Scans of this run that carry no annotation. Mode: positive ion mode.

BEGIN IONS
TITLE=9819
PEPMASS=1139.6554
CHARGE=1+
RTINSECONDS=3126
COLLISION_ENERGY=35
879.566 1
914.494 2
1010.454 4
1053.574 3
1081.563 100
1082.591 2
1111.653 3
1121.607 41
END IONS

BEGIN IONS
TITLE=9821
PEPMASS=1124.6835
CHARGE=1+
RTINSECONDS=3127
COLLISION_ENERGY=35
863.568 2
864.647 2
898.575 1
899.616 1
994.529 6
995.568 7
1037.571 2
1038.657 5
1061.684 1
1062.840 1
1065.675 80
1066.646 100
1067.616 2
1095.588 2
1096.665 4
1105.657 20
1106.654 23
END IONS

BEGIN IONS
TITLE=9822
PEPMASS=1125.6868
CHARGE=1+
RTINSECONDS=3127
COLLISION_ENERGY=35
864.495 1
865.552 2
900.672 2
995.583 3
996.560 7
1038.747 2
1039.630 4
1063.474 2
1066.078 8
1066.843 54
1067.675 100
1068.610 2
1096.742 2
1097.695 3
1106.774 12
1107.626 26
END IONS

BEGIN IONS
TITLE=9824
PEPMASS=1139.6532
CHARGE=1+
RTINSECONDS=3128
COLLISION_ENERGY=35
914.582 2
1010.531 4
1053.650 2
1081.032 13
1081.640 100
1082.561 2
1111.678 4
1121.593 43
END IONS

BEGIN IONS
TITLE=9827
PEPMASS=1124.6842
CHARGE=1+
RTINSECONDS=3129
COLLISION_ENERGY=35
863.600 2
864.582 1
899.622 1
949.562 2
994.543 5
995.597 7
1037.659 3
1038.643 4
1062.856 2
1065.622 63
1066.601 100
1067.583 3
1095.571 2
1096.611 4
1105.643 12
1106.639 25
END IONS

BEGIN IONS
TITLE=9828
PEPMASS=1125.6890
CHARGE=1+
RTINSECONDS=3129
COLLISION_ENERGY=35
864.565 3
865.552 1
899.607 2
949.630 1
995.663 8
996.610 6
1038.135 1
1038.916 3
1039.706 3
1062.679 1
1063.754 2
1066.079 19
1066.703 100
1067.620 82
1096.681 3
1097.747 3
1106.594 25
1107.675 23
END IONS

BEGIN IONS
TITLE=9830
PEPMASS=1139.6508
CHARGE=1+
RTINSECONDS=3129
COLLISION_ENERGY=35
914.527 1
1010.592 4
1053.578 3
1080.995 12
1081.651 100
1082.737 2
1111.649 3
1121.639 46
END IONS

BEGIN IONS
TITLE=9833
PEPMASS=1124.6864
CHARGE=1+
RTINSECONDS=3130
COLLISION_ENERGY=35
863.497 2
864.462 2
898.561 2
899.588 1
949.551 1
994.570 4
995.630 6
1037.712 2
1038.662 3
1062.699 2
1065.662 57
1066.622 100
1067.651 2
1095.587 2
1096.731 4
1105.670 13
1106.626 26
END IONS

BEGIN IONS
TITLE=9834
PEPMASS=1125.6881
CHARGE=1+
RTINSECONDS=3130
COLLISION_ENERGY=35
863.562 1
864.556 2
865.555 2
899.475 2
994.656 1
995.674 6
996.672 6
1038.619 4
1039.646 3
1062.643 1
1063.817 1
1065.902 11
1066.676 100
1067.631 78
1096.611 3
1097.725 4
1106.637 25
1107.646 22
END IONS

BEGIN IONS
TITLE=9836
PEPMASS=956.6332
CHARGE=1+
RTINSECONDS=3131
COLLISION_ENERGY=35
373.156 9
506.331 8
532.510 7
595.987 11
597.702 12
609.882 12
615.437 100
657.343 10
672.859 9
684.667 17
700.748 11
728.438 7
759.313 11
850.410 11
903.118 7
937.670 14
938.808 22
939.677 30
END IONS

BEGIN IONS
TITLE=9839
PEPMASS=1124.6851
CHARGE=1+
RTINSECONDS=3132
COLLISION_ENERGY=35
863.483 3
864.545 2
881.522 1
898.609 2
899.647 1
994.548 7
995.631 7
1037.656 4
1038.777 4
1061.687 2
1062.684 1
1065.714 100
1066.629 97
1067.709 2
1095.590 3
1096.590 4
1105.664 22
1106.712 24
END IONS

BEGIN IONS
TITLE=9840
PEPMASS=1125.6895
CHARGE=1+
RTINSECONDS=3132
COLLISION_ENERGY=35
864.545 3
865.630 2
900.562 2
949.511 1
950.542 1
995.542 5
996.736 7
1038.701 2
1039.620 4
1063.763 2
1065.883 8
1066.823 69
1067.682 100
1068.673 2
1096.609 2
1097.634 4
1106.751 14
1107.678 31
END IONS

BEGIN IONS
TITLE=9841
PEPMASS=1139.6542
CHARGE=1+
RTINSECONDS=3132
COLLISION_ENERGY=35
879.399 1
914.568 2
1010.648 2
1053.608 3
1081.511 100
1082.569 2
1111.733 2
1121.561 38
END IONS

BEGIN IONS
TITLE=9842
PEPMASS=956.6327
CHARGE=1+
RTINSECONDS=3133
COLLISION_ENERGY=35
429.168 12
462.285 21
519.310 32
594.183 17
597.541 28
609.110 25
611.178 21
615.486 100
645.277 16
657.350 14
658.231 43
668.930 19
699.732 19
870.461 14
895.443 15
912.762 14
924.600 17
937.676 21
END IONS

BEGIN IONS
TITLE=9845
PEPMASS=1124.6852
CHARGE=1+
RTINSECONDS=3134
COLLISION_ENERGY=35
863.469 1
864.467 2
898.632 1
899.597 1
949.611 1
994.516 5
995.511 7
1037.644 2
1038.613 4
1062.754 2
1065.621 56
1066.643 100
1067.627 2
1095.663 2
1096.618 3
1105.738 16
1106.647 24
END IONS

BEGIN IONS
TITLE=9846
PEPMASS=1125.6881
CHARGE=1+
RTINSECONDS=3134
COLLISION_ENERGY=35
864.534 2
865.496 2
899.765 1
900.589 1
994.932 1
995.631 5
996.657 8
1038.771 2
1039.702 4
1063.877 2
1065.924 8
1066.803 74
1067.670 100
1068.696 1
1096.657 3
1097.711 5
1106.624 13
1107.711 32
END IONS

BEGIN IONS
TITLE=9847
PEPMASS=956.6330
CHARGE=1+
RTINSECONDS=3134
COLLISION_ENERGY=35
358.936 9
371.190 8
594.195 11
597.469 11
610.061 10
614.700 18
615.577 100
659.463 9
668.727 13
677.392 13
685.313 8
699.353 10
700.967 12
758.912 12
829.899 10
867.568 11
937.685 9
939.865 15
END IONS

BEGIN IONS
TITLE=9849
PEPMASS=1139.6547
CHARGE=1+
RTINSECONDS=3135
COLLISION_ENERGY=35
914.423 2
1010.592 4
1053.546 3
1081.569 100
1082.562 3
1111.709 3
1121.631 39
END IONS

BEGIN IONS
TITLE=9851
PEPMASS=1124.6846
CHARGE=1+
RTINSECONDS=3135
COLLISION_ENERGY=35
863.542 2
864.568 2
899.496 2
949.662 1
994.535 5
995.633 6
1037.593 2
1038.723 4
1062.760 2
1065.662 64
1066.637 100
1067.685 2
1095.632 3
1096.737 3
1105.640 15
1106.611 25
END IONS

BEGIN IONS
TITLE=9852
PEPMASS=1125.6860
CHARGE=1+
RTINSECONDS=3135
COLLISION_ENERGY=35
864.573 2
865.481 2
899.583 2
900.585 1
949.604 1
950.622 1
994.986 2
995.706 6
996.730 6
1038.680 3
1039.631 4
1066.140 23
1066.878 100
1067.705 85
1096.697 3
1097.742 4
1106.626 21
1107.659 26
END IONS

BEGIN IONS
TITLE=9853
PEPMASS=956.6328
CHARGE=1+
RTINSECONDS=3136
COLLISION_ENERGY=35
312.210 18
429.211 17
461.688 19
462.419 18
554.307 23
615.306 100
663.387 22
667.086 29
683.009 17
683.858 18
685.220 37
699.323 47
703.443 20
822.999 17
827.483 20
838.490 23
899.374 22
938.765 19
END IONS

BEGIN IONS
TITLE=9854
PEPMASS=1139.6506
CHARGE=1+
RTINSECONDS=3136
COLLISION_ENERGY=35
879.443 1
914.517 2
1010.532 5
1053.592 3
1081.557 100
1082.498 2
1111.540 2
1121.588 42
END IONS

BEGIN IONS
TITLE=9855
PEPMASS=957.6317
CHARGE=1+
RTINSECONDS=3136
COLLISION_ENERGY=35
414.418 32
437.200 50
462.249 53
468.855 42
604.414 42
610.177 36
647.119 71
649.366 35
677.875 72
749.620 28
833.444 39
869.839 100
871.543 46
879.640 52
885.375 46
916.769 46
938.877 94
949.089 47
END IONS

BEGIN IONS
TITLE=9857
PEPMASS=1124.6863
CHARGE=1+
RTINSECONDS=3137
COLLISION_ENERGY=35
863.579 2
864.508 2
881.224 1
882.462 1
898.564 1
994.545 7
995.705 7
1037.700 4
1038.696 3
1061.592 2
1062.687 2
1065.680 100
1066.642 96
1067.612 1
1095.614 4
1096.697 3
1105.772 26
1106.646 21
END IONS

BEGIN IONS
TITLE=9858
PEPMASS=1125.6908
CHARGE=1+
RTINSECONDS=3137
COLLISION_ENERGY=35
864.498 2
865.558 2
899.552 2
900.522 1
995.592 6
996.676 7
1038.705 3
1039.638 4
1063.706 1
1065.936 10
1066.675 65
1067.630 100
1068.677 1
1096.605 2
1097.711 4
1106.585 16
1107.631 29
END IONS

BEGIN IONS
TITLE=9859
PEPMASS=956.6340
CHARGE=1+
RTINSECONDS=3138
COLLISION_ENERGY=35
343.130 11
356.268 9
444.986 10
463.319 10
597.510 27
615.604 100
647.606 24
667.872 12
699.305 34
700.471 12
815.515 12
830.728 9
844.691 12
870.000 11
892.658 14
897.304 11
938.181 26
939.067 11
END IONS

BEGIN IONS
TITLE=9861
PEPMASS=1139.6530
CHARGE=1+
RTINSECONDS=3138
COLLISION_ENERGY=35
879.355 1
914.307 2
1010.540 5
1053.637 3
1077.667 2
1080.972 10
1081.584 100
1082.507 2
1111.600 4
1121.587 45
1122.611 1
END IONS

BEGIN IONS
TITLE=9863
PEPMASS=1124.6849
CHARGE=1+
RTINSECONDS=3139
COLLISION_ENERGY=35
863.485 1
864.585 2
898.471 1
899.504 1
949.546 1
994.605 3
995.577 6
1037.634 2
1038.693 4
1062.771 2
1065.744 41
1066.663 100
1067.630 2
1095.650 1
1096.677 4
1105.608 10
1106.596 24
END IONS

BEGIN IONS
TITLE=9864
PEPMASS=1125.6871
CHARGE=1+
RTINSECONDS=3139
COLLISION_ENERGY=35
864.588 2
865.706 2
899.553 1
950.760 1
994.515 1
995.575 5
996.706 7
1038.576 3
1039.593 4
1063.749 2
1066.578 74
1067.637 100
1068.626 2
1096.666 3
1097.646 3
1106.625 15
1107.638 25
END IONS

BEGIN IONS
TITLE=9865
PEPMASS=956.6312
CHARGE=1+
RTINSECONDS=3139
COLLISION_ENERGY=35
324.936 15
437.406 13
557.129 12
597.689 24
611.163 17
615.467 100
647.598 10
667.901 19
684.918 29
703.478 24
742.936 15
867.647 11
893.325 17
898.357 29
929.427 18
937.128 27
937.790 19
938.464 15
END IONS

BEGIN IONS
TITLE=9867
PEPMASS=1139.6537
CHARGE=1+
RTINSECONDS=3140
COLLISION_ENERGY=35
879.479 1
914.507 1
1010.519 4
1053.525 3
1081.590 100
1082.691 2
1111.633 3
1121.604 35
END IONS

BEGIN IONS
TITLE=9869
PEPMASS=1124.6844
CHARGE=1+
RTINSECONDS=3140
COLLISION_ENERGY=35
863.477 3
864.568 2
898.673 2
899.681 1
949.701 1
994.571 8
995.641 7
1037.736 3
1038.651 4
1061.746 2
1062.689 2
1065.674 84
1066.643 100
1067.686 2
1095.927 3
1096.723 3
1105.721 19
1106.683 25
END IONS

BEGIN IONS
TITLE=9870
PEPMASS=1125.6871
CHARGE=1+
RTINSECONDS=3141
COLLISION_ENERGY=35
863.966 1
864.681 2
865.551 1
899.553 2
994.654 1
995.667 8
996.665 5
1038.608 4
1039.678 3
1062.562 1
1063.668 2
1065.964 11
1066.699 100
1067.627 76
1096.668 4
1097.717 3
1106.624 24
1107.649 22
END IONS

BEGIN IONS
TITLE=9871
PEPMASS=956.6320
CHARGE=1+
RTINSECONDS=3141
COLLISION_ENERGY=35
533.396 7
593.407 9
597.176 14
610.299 14
611.197 12
615.431 100
645.492 14
647.437 10
667.629 9
669.425 12
683.399 12
684.844 26
685.504 10
699.478 17
897.975 9
920.647 9
938.031 22
938.858 12
END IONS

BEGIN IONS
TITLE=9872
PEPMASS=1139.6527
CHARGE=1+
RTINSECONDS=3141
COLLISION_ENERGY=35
914.542 1
1010.579 4
1053.619 2
1081.595 100
1082.659 2
1111.688 2
1121.581 37
END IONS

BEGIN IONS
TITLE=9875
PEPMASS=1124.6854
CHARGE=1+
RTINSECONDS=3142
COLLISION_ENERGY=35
863.601 2
864.566 2
898.633 1
899.591 2
994.631 4
995.638 7
1037.676 2
1038.745 3
1061.661 1
1062.734 2
1065.670 58
1066.620 100
1067.480 2
1095.637 2
1096.718 3
1105.619 14
1106.646 27
END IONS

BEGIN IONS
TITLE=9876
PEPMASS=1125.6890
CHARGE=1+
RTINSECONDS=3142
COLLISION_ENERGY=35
864.419 2
865.464 2
899.429 2
900.570 2
950.771 2
995.642 4
996.589 8
1038.475 2
1039.636 4
1063.782 2
1066.055 11
1066.790 54
1067.637 100
1068.636 1
1096.733 2
1097.740 3
1106.664 9
1107.690 31
END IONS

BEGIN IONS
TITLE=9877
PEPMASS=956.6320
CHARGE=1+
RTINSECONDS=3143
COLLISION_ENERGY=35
471.340 11
597.502 17
603.778 9
610.387 22
615.595 100
669.225 12
684.839 10
699.285 11
703.232 18
775.963 10
784.730 9
844.874 10
868.057 13
870.777 15
884.181 11
892.454 12
933.994 15
937.871 11
END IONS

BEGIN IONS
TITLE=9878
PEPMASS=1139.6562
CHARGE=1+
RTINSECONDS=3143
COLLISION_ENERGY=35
1010.558 4
1053.695 3
1081.524 100
1082.690 2
1111.751 3
1121.626 37
END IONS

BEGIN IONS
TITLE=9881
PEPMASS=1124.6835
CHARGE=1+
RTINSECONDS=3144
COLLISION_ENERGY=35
863.465 2
864.487 2
881.527 1
882.553 1
899.550 2
949.609 2
994.598 6
995.704 8
1037.641 2
1038.699 4
1062.613 1
1065.644 75
1066.620 100
1067.637 2
1095.645 3
1096.590 4
1105.654 17
1106.607 26
END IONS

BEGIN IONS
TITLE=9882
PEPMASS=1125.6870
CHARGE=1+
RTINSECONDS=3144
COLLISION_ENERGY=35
864.464 2
865.553 1
899.580 1
900.557 1
995.646 6
996.607 5
1038.690 4
1039.725 3
1062.671 1
1063.715 1
1066.551 100
1067.604 84
1096.620 4
1097.801 3
1106.637 23
1107.683 22
END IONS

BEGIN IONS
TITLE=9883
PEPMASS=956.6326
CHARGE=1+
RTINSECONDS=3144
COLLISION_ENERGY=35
462.457 9
595.527 25
597.604 11
610.519 16
612.685 9
615.450 100
669.364 13
685.296 28
700.124 9
759.502 19
811.014 12
870.496 10
897.637 14
898.604 13
925.971 9
928.263 11
937.385 15
938.657 11
END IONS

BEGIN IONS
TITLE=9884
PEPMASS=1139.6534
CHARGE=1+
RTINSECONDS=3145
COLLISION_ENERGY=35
914.473 1
1010.616 4
1053.644 3
1080.963 9
1081.606 100
1082.634 2
1111.635 3
1121.592 42
END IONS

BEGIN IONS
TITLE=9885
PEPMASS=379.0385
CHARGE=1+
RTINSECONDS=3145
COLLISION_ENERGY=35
310.039 33
310.994 100
END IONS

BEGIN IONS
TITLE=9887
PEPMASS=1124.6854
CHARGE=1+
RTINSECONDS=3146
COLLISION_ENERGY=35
863.528 1
864.535 1
898.614 1
899.528 1
994.512 5
995.594 7
1022.481 1
1037.670 1
1038.751 3
1061.682 1
1062.780 2
1065.638 53
1066.638 100
1067.592 3
1095.638 1
1096.677 5
1105.834 16
1106.676 22
END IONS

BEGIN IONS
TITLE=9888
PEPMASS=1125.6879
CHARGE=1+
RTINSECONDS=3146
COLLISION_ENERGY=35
864.542 1
865.572 2
899.567 1
900.617 1
950.718 1
995.552 4
996.653 6
1038.621 2
1039.681 3
1063.733 2
1066.615 65
1067.633 100
1068.613 1
1096.787 2
1097.696 4
1106.610 14
1107.645 26
END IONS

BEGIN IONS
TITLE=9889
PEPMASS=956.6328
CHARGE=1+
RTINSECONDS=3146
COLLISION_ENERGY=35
281.332 18
340.246 19
446.217 30
554.554 29
593.028 23
615.515 100
636.510 20
666.950 22
669.039 32
677.489 18
684.886 31
699.278 30
745.958 20
781.554 24
873.428 18
915.054 20
937.711 29
938.747 24
END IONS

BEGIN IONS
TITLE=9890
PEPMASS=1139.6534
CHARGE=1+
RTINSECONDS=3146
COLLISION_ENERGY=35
914.599 1
1010.602 4
1053.739 2
1081.574 100
1082.515 2
1111.539 3
1121.626 36
END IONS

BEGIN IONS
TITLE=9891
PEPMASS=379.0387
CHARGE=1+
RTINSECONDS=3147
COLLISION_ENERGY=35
310.081 42
310.984 100
END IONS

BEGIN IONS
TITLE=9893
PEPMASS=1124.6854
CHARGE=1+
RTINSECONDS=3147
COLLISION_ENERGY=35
863.391 2
864.659 2
898.557 1
899.599 1
949.654 1
994.698 4
995.621 6
1037.710 1
1038.686 4
1062.814 2
1065.638 48
1066.622 100
1067.458 1
1095.515 2
1096.724 4
1105.656 10
1106.657 25
END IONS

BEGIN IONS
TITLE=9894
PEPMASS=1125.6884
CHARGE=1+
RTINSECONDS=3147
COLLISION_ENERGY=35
863.657 1
864.572 1
865.544 1
899.572 1
994.539 1
995.613 7
996.617 5
1038.581 3
1039.689 2
1062.727 2
1063.720 1
1066.603 100
1067.629 67
1096.697 4
1097.669 2
1106.021 1
1106.646 19
1107.668 20
END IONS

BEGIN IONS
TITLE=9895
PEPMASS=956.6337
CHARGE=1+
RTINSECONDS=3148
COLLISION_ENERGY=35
554.064 27
558.275 14
594.375 35
615.421 100
647.558 15
669.268 26
682.518 36
684.342 15
685.344 22
699.626 20
700.708 16
704.748 35
867.909 26
893.873 15
897.836 17
906.757 15
937.882 19
938.691 35
END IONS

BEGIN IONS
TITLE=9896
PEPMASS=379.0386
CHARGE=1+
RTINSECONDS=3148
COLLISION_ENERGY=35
310.000 32
310.973 100
END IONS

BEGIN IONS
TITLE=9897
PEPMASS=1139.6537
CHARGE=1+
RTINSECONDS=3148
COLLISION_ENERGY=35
879.347 1
914.578 2
1010.122 2
1010.738 2
1053.610 3
1081.574 100
1082.502 2
1111.672 3
1121.558 38
1122.554 1
END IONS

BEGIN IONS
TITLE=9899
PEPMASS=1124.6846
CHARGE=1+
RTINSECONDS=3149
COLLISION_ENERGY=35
863.453 2
864.505 2
881.344 1
898.608 2
899.618 2
994.527 8
995.651 6
1037.629 3
1038.656 4
1061.605 1
1062.731 2
1065.718 100
1066.640 94
1067.581 2
1095.584 4
1096.678 4
1105.698 24
1106.633 24
END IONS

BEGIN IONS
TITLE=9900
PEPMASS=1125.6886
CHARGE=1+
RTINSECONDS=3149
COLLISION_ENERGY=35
864.571 2
865.506 1
899.499 2
950.690 2
995.625 8
996.626 4
1038.627 3
1039.671 3
1062.703 2
1063.754 1
1066.602 100
1067.652 80
1068.547 1
1096.625 3
1097.642 3
1106.661 22
1107.693 21
END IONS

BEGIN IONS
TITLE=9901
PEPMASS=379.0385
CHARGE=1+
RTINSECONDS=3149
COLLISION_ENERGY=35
310.075 39
310.950 100
END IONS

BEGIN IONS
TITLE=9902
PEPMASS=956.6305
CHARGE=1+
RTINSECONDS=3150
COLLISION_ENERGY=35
355.044 12
428.872 11
519.451 12
520.672 17
554.462 19
615.507 100
644.898 15
668.916 34
682.579 14
699.453 28
715.470 20
759.409 12
836.880 15
837.592 25
839.447 21
870.494 13
897.248 20
937.903 23
END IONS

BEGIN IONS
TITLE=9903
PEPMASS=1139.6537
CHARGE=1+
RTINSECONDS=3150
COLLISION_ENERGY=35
914.559 1
1010.544 4
1053.659 2
1081.609 100
1082.625 2
1111.652 2
1121.594 42
END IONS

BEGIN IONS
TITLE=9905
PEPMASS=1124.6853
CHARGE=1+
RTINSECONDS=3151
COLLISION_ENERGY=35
863.499 2
864.575 2
898.471 1
899.508 2
949.666 2
994.587 5
995.677 6
1037.567 2
1038.623 4
1062.811 1
1065.615 59
1066.618 100
1067.612 2
1095.659 3
1096.678 4
1105.792 15
1106.702 24
END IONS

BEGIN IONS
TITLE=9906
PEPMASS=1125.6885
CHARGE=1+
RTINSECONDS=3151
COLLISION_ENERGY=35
864.442 2
865.512 2
899.581 2
900.716 2
949.437 1
950.563 1
995.722 6
996.793 5
1038.812 4
1039.622 4
1063.697 2
1066.583 80
1067.633 100
1096.653 2
1097.742 4
1106.019 1
1106.621 14
1107.616 31
END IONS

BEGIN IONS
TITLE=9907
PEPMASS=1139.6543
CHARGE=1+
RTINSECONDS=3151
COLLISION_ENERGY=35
914.590 1
1010.723 4
1053.611 3
1077.449 1
1081.602 100
1082.566 2
1111.524 2
1121.059 5
1121.659 34
END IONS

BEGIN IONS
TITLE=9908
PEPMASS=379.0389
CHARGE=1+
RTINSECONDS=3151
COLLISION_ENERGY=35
310.046 39
310.969 100
END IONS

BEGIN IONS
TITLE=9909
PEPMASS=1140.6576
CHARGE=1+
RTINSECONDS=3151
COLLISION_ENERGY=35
879.478 1
914.503 1
915.616 1
1010.517 4
1011.530 4
1053.574 2
1054.582 3
1081.635 100
1082.635 100
1083.540 1
1111.601 3
1112.660 3
1121.641 34
1122.626 41
END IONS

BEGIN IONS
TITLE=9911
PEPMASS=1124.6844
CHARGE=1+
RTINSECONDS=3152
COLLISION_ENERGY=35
863.551 2
898.589 2
899.520 1
948.797 1
949.612 1
994.561 7
995.648 6
1037.634 3
1038.589 4
1061.676 1
1062.762 1
1065.620 100
1066.644 89
1067.622 2
1095.648 4
1096.689 4
1105.711 24
1106.665 24
END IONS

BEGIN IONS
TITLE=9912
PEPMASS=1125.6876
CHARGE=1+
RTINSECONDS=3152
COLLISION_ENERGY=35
864.579 2
865.619 1
899.607 1
949.619 1
950.704 1
995.612 7
996.740 6
1038.874 3
1039.698 3
1063.736 2
1066.604 80
1067.629 100
1068.532 1
1096.665 3
1097.597 3
1106.609 18
1107.650 27
END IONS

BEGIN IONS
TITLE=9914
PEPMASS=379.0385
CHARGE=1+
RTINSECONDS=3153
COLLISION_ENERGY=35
309.999 30
310.998 100
END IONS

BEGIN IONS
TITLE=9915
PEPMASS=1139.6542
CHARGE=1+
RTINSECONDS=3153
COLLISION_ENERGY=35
914.674 1
1010.586 4
1053.568 4
1081.551 100
1082.570 2
1111.546 3
1121.605 37
END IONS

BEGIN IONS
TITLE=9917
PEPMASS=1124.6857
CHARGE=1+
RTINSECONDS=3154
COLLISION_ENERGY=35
863.537 2
864.566 2
898.533 3
899.700 1
948.507 1
994.531 9
995.592 6
1037.613 3
1038.692 4
1061.707 1
1065.695 97
1066.636 100
1067.660 2
1095.628 4
1096.594 4
1105.635 21
1106.634 26
END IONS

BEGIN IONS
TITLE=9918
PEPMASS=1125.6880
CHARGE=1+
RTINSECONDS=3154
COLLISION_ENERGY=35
864.486 2
882.503 2
899.485 2
995.617 5
996.650 6
1038.618 2
1039.664 3
1062.745 2
1063.667 2
1066.058 15
1066.800 80
1067.677 100
1068.682 2
1096.777 2
1097.743 4
1106.015 2
1106.669 18
1107.641 28
END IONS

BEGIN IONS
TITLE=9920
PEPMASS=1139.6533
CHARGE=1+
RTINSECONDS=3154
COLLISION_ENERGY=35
879.361 1
1010.455 5
1053.585 3
1081.531 100
1082.624 2
1111.624 3
1121.545 38
1122.520 1
END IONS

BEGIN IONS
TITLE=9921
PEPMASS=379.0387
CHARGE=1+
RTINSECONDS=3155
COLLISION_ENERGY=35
310.144 45
311.037 100
END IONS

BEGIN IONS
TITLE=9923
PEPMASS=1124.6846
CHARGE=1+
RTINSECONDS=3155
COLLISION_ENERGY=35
863.552 3
864.548 2
898.569 2
899.613 2
949.659 1
994.555 7
995.641 6
1037.624 3
1038.623 5
1061.638 1
1062.629 2
1065.695 94
1066.658 100
1067.547 2
1095.615 3
1096.647 3
1105.667 22
1106.664 25
END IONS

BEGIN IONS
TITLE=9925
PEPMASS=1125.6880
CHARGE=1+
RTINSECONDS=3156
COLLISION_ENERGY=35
864.520 2
865.556 1
899.514 2
949.683 1
994.614 2
995.605 7
996.669 6
1038.465 3
1039.615 4
1062.605 1
1063.762 1
1066.602 100
1067.638 93
1068.549 1
1096.672 4
1097.602 4
1106.626 21
1107.620 23
END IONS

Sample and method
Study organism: Brassica oleracea var. capitata
Mass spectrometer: LTQ-FT (Thermo Fisher Scientific)
Sample: cultivar: T-767; tissue: leaf; organism: Brassica oleracea var. capitata
Dataset: Comparison of leaf metabolites among cabbage varieties
